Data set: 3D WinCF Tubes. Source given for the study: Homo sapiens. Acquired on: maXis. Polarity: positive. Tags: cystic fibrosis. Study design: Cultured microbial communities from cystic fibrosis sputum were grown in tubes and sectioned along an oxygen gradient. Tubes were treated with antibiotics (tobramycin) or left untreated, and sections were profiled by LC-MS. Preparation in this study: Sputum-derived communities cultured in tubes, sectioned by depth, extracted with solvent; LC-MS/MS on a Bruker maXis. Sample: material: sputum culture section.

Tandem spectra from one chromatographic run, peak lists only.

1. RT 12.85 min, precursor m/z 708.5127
184.0760,13.7;
185.0832,13.7;
495.2682,33.0;
551.3310,63.4;
552.3398,32.0;
607.3911,100.0;
608.3967,46.5;
663.4562,65.5;
664.4501,43.1;
708.5150,12.3

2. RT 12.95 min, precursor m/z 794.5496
130.0969,100.0;
130.1583,28.8;
136.0849,23.1;
184.0709,22.7;
551.3270,63.1;
552.3304,23.9;
607.3904,37.7;
608.3936,53.4;
663.4518,77.5;
664.4570,43.7

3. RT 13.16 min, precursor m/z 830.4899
165.1113,25.7;
166.0991,41.5;
166.1339,26.1;
168.1075,43.3;
184.0726,81.7;
760.4902,46.1;
761.4831,42.2;
762.5010,100.0;
763.5081,40.6;
769.4628,27.4

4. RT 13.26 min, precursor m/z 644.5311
89.0583,51.0;
120.9658,40.7;
202.1194,38.7;
233.1250,34.8;
341.3178,40.0;
360.1345,38.1;
462.7906,39.3;
585.3798,36.1;
642.3423,36.1;
644.5249,100.0

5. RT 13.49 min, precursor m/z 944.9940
125.0331,61.8;
151.0111,48.2;
314.1712,49.1;
373.1625,55.4;
676.9533,54.5;
678.8062,56.4;
770.6201,50.0;
831.9705,49.1;
840.5989,51.8;
944.9859,100.0
